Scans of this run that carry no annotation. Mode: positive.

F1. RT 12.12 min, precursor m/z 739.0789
strong (>30%): 456.3738 474.3610 482.3417
medium (5-30%): 236.0688 457.3730 475.3471 483.3517 500.3682 501.3969 608.2155 692.2670
weak (<5%): 458.3444 609.2097

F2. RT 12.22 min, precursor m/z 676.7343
strong (>30%): 336.1366 350.1418 549.2007 563.2570
medium (5-30%): 218.0671 337.1298 354.1314 449.2003 450.2530 463.2450 464.1818 550.2928 564.3333 565.2543
weak (<5%): 236.0338 351.1983

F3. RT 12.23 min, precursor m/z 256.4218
strong (>30%): 102.0638
medium (5-30%): 100.0779 107.0847 109.1467 121.1369 130.1035 144.0842 149.1847 158.1171 172.1104 177.0531 186.1786 220.2397 225.1782 232.8657 233.8412 236.9310 237.1871
weak (<5%): 114.0254 116.9909 124.9836 135.1003 199.9931 214.1783

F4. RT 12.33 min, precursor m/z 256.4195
strong (>30%): 102.0438 219.1514 237.1769
medium (5-30%): 109.1008 116.0993 121.0516 123.1648 125.0449 130.1503 135.1093 144.1099 149.1270 158.1945 163.1155 171.1288 185.1311 186.0514 198.1431 199.1085 213.0354 214.0934 220.2056 238.1775
weak (<5%): 137.0821 157.0695 182.1324

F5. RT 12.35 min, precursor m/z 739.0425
strong (>30%): 456.3641 474.3930 482.3338
medium (5-30%): 236.1108 457.3771 458.3979 475.3728 483.3211 500.3587
weak (<5%): 501.2759

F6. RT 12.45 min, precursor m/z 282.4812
strong (>30%): 247.2141 265.2208
medium (5-30%): 109.1160 111.1342 121.1219 125.0231 135.1225 137.1188 149.0788 151.0942 163.1342 165.1755 177.1530 181.0490 191.1359 198.1568 205.1373 248.2171 266.2218
weak (<5%): 139.0613 153.1663

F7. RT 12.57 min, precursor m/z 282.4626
strong (>30%): 247.1923 265.2119
medium (5-30%): 109.1268 111.1367 121.1375 125.0854 135.1479 149.1231 151.1023 163.1229 165.1579 177.1416 184.1470 191.1621 212.1762 248.2359 266.2076
weak (<5%): 107.1446 137.1206 139.0922

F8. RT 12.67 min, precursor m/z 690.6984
strong (>30%): 336.1208 350.1599 563.2457 577.2847
medium (5-30%): 217.9830 232.0900 250.1006 337.1708 351.1644 368.1475 463.1682 477.2384 524.2764 525.2904 564.2513 578.3088
weak (<5%): 236.0967 354.1544 463.3698 525.7999

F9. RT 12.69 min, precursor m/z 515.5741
strong (>30%): 350.2057
medium (5-30%): 350.6978 351.1802 395.2332 415.1782
weak (<5%): 451.0968 458.2946 507.0274

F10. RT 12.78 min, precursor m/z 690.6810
strong (>30%): 336.1204 350.1727 463.2353 563.2386 577.2516
medium (5-30%): 232.0715 337.1534 351.1558 354.1820 368.1653 464.1753 477.3005 564.3257 578.2578 609.3590 610.3163 671.3749 672.2090
weak (<5%): 218.0823 674.2018

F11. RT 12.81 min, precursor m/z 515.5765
strong (>30%): 350.1999 350.7557 415.1922 435.2801 436.4380 439.1700 457.3189 483.3565 496.2570 497.2830
medium (5-30%): 174.9818 189.0219 258.1191 261.2018 263.9946 313.3102 315.1534 341.1518 391.1962 413.1777 414.2470 416.1771 436.1269 456.1870 459.0002 467.0568 469.2511 479.2581 485.4062 490.6721 494.2416 498.2398 499.3392 501.1318 505.1650 507.2023

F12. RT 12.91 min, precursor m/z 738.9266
strong (>30%): 456.3655 474.3743 482.3510
medium (5-30%): 236.0987 457.4126 475.3109 483.3452 500.3351
weak (<5%): 484.3297 501.4277

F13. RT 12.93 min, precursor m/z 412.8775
strong (>30%): 393.2834
medium (5-30%): 157.0984 229.0210 245.1078 253.1342 255.1591 267.1336 269.1078 285.0730 287.1940 295.1584 309.2092 313.0738 323.2109 341.2024 353.2428 365.2845 375.2401 377.2272 383.3153 384.2885 394.2770 395.2970 396.3256
weak (<5%): 135.0959 172.9897 191.0174 226.9933 283.1238 367.2307 393.9187

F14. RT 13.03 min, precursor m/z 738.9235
strong (>30%): 456.3748 474.3820 482.3537
medium (5-30%): 236.1095 457.3317 475.3095 483.3789 500.3896 501.3846
weak (<5%): 458.3504 484.2835 736.3063

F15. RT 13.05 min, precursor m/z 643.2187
strong (>30%): 625.2496 626.2060
medium (5-30%): 288.0352 306.0778 338.1652 482.2081 494.2386 598.2245 599.2858 600.2860 623.2378 624.3302
weak (<5%): 226.2119 443.1899

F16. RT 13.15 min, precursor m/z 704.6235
strong (>30%): 350.1583 577.2720
medium (5-30%): 232.0936 351.1225 368.1411 477.2137 478.2853 578.2505
weak (<5%): 250.1647

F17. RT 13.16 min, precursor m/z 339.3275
strong (>30%): 303.3087 321.2837
medium (5-30%): 171.1107 199.1200 213.1457 227.1827 241.1165 255.1837 269.2134 322.2851
weak (<5%): 185.1152 209.1499 283.1825 304.2951

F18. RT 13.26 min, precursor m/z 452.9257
strong (>30%): 312.3220
medium (5-30%): 172.1724 310.3718 313.3616
weak (<5%): 184.1793

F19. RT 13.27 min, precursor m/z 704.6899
strong (>30%): 350.1635 702.4758
medium (5-30%): 351.1951 419.1790 423.2134 447.2547 477.2907 563.5023 573.4169 577.2615 578.2822 633.3876 657.3475 658.4003 659.4130 666.3293 667.3647 669.3693 684.5513 685.3544 686.3999 699.4435
weak (<5%): 232.0894 250.0981 405.2094 407.1909 420.1549 433.2601 449.1652 466.2447 600.6121 663.3760 668.4328 670.3506 685.5859

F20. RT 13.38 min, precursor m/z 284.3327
strong (>30%): 102.0946 116.1284
medium (5-30%): 100.0990 107.1069 121.1107 125.0753 130.1264 135.1214 144.1167 149.0993 158.1562 172.1275 186.1488 200.1485 214.1864 228.1724 242.2276 247.1680 265.2344 266.2116
weak (<5%): 163.1373 248.1967

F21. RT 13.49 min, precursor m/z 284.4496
strong (>30%): 247.2085 265.1786
medium (5-30%): 102.1044 107.0952 109.0889 111.1384 114.0972 116.0981 121.1190 123.0672 130.0515 135.1039 144.1685 149.1357 154.1012 158.0858 165.1154 167.1397 172.1998 177.0655 181.1152 191.1007 200.1837 214.1117 214.2543 227.2227 228.0590 249.9667 263.1471 265.9664 266.1960 267.1472
weak (<5%): 103.0550 242.1320 243.8383 248.2422

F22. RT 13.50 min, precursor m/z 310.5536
strong (>30%): 275.2443 293.2417
medium (5-30%): 109.1253 111.0928 121.1184 123.1131 135.1273 149.1431 163.1061 177.1297 179.1835 191.1424 198.1750 205.1151 219.2158 254.2201 276.2556 294.2285
weak (<5%): 125.1040 156.1282 226.1770

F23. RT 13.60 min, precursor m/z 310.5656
strong (>30%): 275.2323 293.2268
medium (5-30%): 107.0949 109.1497 111.0956 114.1198 121.1306 122.1315 123.1197 128.1265 135.0913 142.1092 149.0758 156.0889 163.1405 177.1123 179.0659 191.1465 198.1583 205.1368 212.1084 219.2271 226.1790 240.1808 276.2487 294.2524
weak (<5%): 125.1026 150.1533 151.1118 195.1662 254.2674 268.2835

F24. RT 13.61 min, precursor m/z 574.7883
strong (>30%): 538.4980 556.4919 557.5084
medium (5-30%): 259.2463 276.2662 277.2545 280.2590 281.2822 376.3412 394.2580 510.5711 526.5189 539.5268 558.4625
weak (<5%): 540.4425

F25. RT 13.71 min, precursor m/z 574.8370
strong (>30%): 538.4514 556.5021 557.4856
medium (5-30%): 259.2478 276.2486 277.1600 280.2469 376.2923 394.3191 526.5052 539.4276 558.4630
weak (<5%): 510.5185 540.4620

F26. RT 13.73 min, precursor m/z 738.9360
strong (>30%): 456.3546 457.3819 474.3913 482.3690
medium (5-30%): 236.1138 475.4009 483.4114 500.3347 501.3898 557.2946 557.8438 558.3157

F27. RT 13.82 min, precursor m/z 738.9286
strong (>30%): 456.3813 474.3916 482.4028
medium (5-30%): 236.0994 457.3795 475.3299 483.3509 500.3412
weak (<5%): 237.1031 484.3538

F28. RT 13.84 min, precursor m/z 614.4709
strong (>30%): 595.3799 596.3810
medium (5-30%): 224.8408 246.1783 265.0488 305.3191 307.1408 313.1953 315.0773 316.1166 317.2304 322.1155 334.2208 357.1535 358.0448 360.2556 371.2766 373.1979 416.3967 434.6967 435.6718 465.3080 507.2479 512.2408 523.4280 524.0555 551.2886 553.2301 566.2827 571.9846 582.8538 594.3819 597.3019 598.4664
weak (<5%): 257.0843 463.3973

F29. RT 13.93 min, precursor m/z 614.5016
strong (>30%): 415.2284 595.3020 596.3231 597.3784
medium (5-30%): 224.1158 251.0875 259.2406 268.2145 307.2383 317.2000 334.3181 356.1485 390.2404 391.3051 426.2409 434.7592 460.3365 551.1978 555.3064 555.4906 556.3073 566.3926 567.3188 569.3230 572.9917 576.4569 578.2129 579.0117 583.2890 585.3165 594.2730 594.9448 595.4807 596.6295 598.3973 599.5482

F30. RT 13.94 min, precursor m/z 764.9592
strong (>30%): 480.3453 484.4070 502.3636 727.4755
medium (5-30%): 236.1075 440.3932 481.3526 482.3826 485.3795 486.3587 498.3524 499.3562 503.4029 599.4625 728.5049
weak (<5%): 483.2322 500.3575 648.3989

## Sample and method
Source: Fungi
Acquired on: amaZon X
Preparation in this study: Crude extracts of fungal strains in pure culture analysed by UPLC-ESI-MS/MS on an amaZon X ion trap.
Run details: method: UPLC-ESI-MS/MS, amaZon X; material: crude extract of pure fungal culture; setting: root endosphere isolate
Project: Metabolomics-based chemotaxonomy of root endophytic fungi - UPLC-ESI-MS/MS dataset
Accession: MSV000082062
